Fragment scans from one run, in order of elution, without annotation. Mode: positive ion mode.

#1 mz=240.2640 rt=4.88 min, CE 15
• 56.069 | 12
• 136.925 | 10
• 140.961 | 42
• 158.969 | 27
• 160.103 | 19
• 173.106 | 39
• 198.956 | 29
• 240.264 | 1000

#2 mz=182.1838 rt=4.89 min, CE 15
• 55.048 | 47
• 83.077 | 126
• 98.968 | 44
• 100.107 | 51
• 101.108 | 50
• 141.043 | 55
• 153.107 | 61
• 167.145 | 50
• 182.184 | 1000

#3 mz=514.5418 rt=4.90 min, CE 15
• 58.058 | 19
• 91.045 | 38
• 214.242 | 12
• 226.249 | 25
• 240.264 | 208
• 241.262 | 13
• 241.268 | 27
• 269.303 | 7
• 318.316 | 16
• 353.145 | 8
• 418.680 | 7
• 422.476 | 363
• 423.222 | 13
• 423.478 | 92
• 424.360 | 8
• 424.484 | 47
• 481.995 | 8
• 487.263 | 16
• 501.970 | 7
• 514.541 | 1000

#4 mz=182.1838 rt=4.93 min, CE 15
• 83.078 | 100
• 100.104 | 249
• 102.960 | 22
• 142.066 | 29
• 144.084 | 36
• 153.061 | 42
• 182.182 | 1000

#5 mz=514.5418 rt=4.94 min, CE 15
• 58.057 | 9
• 91.046 | 30
• 92.051 | 17
• 205.066 | 11
• 212.229 | 16
• 226.247 | 29
• 240.262 | 101
• 240.268 | 75
• 241.266 | 11
• 241.273 | 27
• 274.907 | 9
• 340.723 | 8
• 343.948 | 9
• 344.331 | 10
• 351.130 | 8
• 361.436 | 10
• 384.775 | 10
• 391.777 | 7
• 399.333 | 17
• 416.816 | 6
• 422.475 | 288
• 423.479 | 99
• 424.478 | 15
• 450.194 | 9
• 451.656 | 6
• 491.819 | 9
• 507.171 | 13
• 514.542 | 1000

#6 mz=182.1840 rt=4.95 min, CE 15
• 83.077 | 122
• 100.103 | 91
• 100.106 | 53
• 100.118 | 62
• 150.941 | 36
• 152.052 | 49
• 153.070 | 92
• 167.057 | 43
• 169.081 | 49
• 182.184 | 1000

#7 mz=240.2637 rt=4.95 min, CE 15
• 56.976 | 40
• 58.058 | 34
• 97.066 | 23
• 98.966 | 17
• 100.087 | 27
• 131.078 | 15
• 138.118 | 30
• 140.135 | 16
• 142.066 | 15
• 160.972 | 18
• 165.153 | 28
• 169.073 | 15
• 191.989 | 15
• 196.173 | 40
• 223.142 | 34
• 238.247 | 25
• 240.263 | 1000

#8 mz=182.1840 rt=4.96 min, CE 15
• 83.078 | 84
• 94.057 | 61
• 100.105 | 166
• 129.058 | 84
• 149.029 | 37
• 162.939 | 53
• 182.183 | 1000

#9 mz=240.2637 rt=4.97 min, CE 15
• 156.090 | 41
• 160.966 | 20
• 182.143 | 39
• 184.024 | 30
• 213.030 | 34
• 216.122 | 21
• 240.264 | 1000

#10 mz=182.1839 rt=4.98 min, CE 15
• 83.054 | 24
• 83.077 | 329
• 100.104 | 329
• 100.889 | 50
• 101.105 | 29
• 137.049 | 39
• 167.061 | 27
• 171.220 | 26
• 182.183 | 1000

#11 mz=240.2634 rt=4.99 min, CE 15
• 84.071 | 27
• 99.084 | 36
• 109.093 | 23
• 140.962 | 15
• 171.096 | 35
• 180.957 | 22
• 198.068 | 15
• 208.937 | 41
• 240.263 | 1000

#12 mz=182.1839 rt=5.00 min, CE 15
• 83.078 | 84
• 84.083 | 40
• 98.968 | 45
• 100.104 | 247
• 101.106 | 59
• 117.952 | 61
• 126.047 | 28
• 138.061 | 78
• 153.830 | 45
• 155.057 | 76
• 165.063 | 37
• 168.089 | 28
• 169.094 | 25
• 182.184 | 1000

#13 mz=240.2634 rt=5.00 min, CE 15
• 68.041 | 22
• 84.071 | 18
• 98.968 | 53
• 112.103 | 17
• 118.919 | 13
• 152.051 | 32
• 156.064 | 16
• 173.124 | 18
• 180.960 | 12
• 182.146 | 29
• 184.027 | 12
• 190.993 | 20
• 197.031 | 33
• 198.964 | 26
• 227.145 | 18
• 240.264 | 1000

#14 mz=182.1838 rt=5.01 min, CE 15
• 83.079 | 242
• 100.106 | 59
• 117.064 | 63
• 123.022 | 63
• 180.132 | 44
• 182.185 | 1000

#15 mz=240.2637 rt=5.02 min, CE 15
• 76.018 | 61
• 84.073 | 42
• 112.105 | 27
• 123.880 | 45
• 139.911 | 63
• 161.976 | 24
• 176.994 | 23
• 184.202 | 63
• 184.950 | 73
• 197.037 | 60
• 201.083 | 24
• 203.790 | 34
• 206.991 | 52
• 210.109 | 39
• 223.089 | 31
• 240.266 | 1000

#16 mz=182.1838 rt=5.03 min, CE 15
• 83.077 | 72
• 96.058 | 60
• 100.106 | 120
• 111.084 | 40
• 144.132 | 40
• 182.184 | 1000

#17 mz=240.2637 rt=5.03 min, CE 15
• 83.077 | 73
• 91.048 | 21
• 98.969 | 21
• 132.955 | 34
• 139.081 | 36
• 158.956 | 21
• 182.957 | 44
• 186.089 | 36
• 193.103 | 29
• 193.974 | 67
• 194.128 | 21
• 195.822 | 30
• 200.788 | 45
• 240.265 | 1000

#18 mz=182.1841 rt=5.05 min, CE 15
• 83.073 | 51
• 83.077 | 52
• 100.102 | 65
• 137.097 | 38
• 138.100 | 30
• 154.949 | 34
• 173.102 | 32
• 182.180 | 334
• 182.185 | 1000

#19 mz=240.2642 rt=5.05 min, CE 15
• 98.969 | 10
• 140.052 | 27
• 158.973 | 9
• 169.129 | 12
• 180.937 | 22
• 181.169 | 17
• 197.038 | 16
• 200.060 | 24
• 206.100 | 13
• 206.780 | 30
• 210.245 | 33
• 214.028 | 18
• 215.099 | 9
• 228.915 | 35
• 240.264 | 1000

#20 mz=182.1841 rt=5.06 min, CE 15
• 83.078 | 68
• 98.969 | 69
• 100.104 | 118
• 141.064 | 18
• 153.106 | 73
• 166.070 | 34
• 182.184 | 1000

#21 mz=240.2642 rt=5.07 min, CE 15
• 159.109 | 31
• 171.080 | 35
• 172.076 | 26
• 178.998 | 18
• 179.046 | 16
• 189.147 | 36
• 214.092 | 21
• 225.110 | 68
• 240.263 | 1000

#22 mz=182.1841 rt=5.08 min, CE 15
• 83.076 | 107
• 83.081 | 79
• 100.106 | 76
• 133.020 | 33
• 168.065 | 62
• 182.181 | 611
• 182.185 | 1000

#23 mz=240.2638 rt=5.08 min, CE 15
• 149.098 | 22
• 178.070 | 25
• 180.088 | 44
• 180.939 | 49
• 191.996 | 30
• 214.152 | 14
• 240.264 | 1000

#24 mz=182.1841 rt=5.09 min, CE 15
• 55.048 | 58
• 83.077 | 230
• 100.106 | 164
• 101.106 | 55
• 101.942 | 26
• 102.916 | 38
• 156.878 | 31
• 167.148 | 53
• 170.859 | 41
• 182.182 | 1000

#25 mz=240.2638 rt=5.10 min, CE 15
• 98.087 | 68
• 98.966 | 88
• 191.986 | 104
• 193.092 | 160
• 240.263 | 1000

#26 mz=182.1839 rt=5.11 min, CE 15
• 78.067 | 27
• 83.078 | 74
• 96.035 | 18
• 98.968 | 34
• 100.105 | 47
• 102.110 | 18
• 165.094 | 27
• 182.184 | 1000

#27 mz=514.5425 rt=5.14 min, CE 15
• 112.076 | 9
• 168.056 | 15
• 201.109 | 12
• 212.223 | 14
• 226.247 | 30
• 240.262 | 186
• 241.110 | 12
• 241.263 | 23
• 241.271 | 19
• 242.092 | 11
• 263.954 | 18
• 268.297 | 15
• 343.296 | 16
• 350.173 | 14
• 373.028 | 13
• 396.820 | 10
• 422.473 | 352
• 423.159 | 9
• 423.479 | 112
• 424.479 | 74
• 425.170 | 8
• 433.886 | 13
• 441.123 | 13
• 454.336 | 11
• 458.824 | 8
• 460.559 | 12
• 476.704 | 13
• 514.541 | 1000

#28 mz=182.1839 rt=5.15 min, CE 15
• 55.046 | 43
• 82.989 | 30
• 83.077 | 114
• 83.988 | 40
• 98.966 | 41
• 100.102 | 38
• 100.106 | 10
• 137.102 | 33
• 182.184 | 1000

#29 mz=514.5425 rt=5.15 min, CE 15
• 58.057 | 9
• 91.046 | 24
• 226.243 | 9
• 226.251 | 29
• 240.262 | 84
• 240.268 | 121
• 241.263 | 17
• 241.268 | 46
• 254.087 | 11
• 279.941 | 10
• 303.789 | 12
• 318.312 | 21
• 332.174 | 12
• 347.153 | 19
• 382.707 | 11
• 399.214 | 17
• 404.191 | 15
• 422.475 | 428
• 423.478 | 149
• 423.492 | 19
• 424.315 | 10
• 424.478 | 10
• 425.518 | 20
• 467.387 | 16
• 468.184 | 13
• 514.542 | 1000

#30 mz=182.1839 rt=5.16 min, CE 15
• 83.076 | 40
• 98.967 | 24
• 100.104 | 186
• 137.097 | 35
• 167.900 | 32
• 168.087 | 32
• 170.101 | 26
• 182.184 | 1000

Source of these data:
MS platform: Waters SYNAPT G2-S
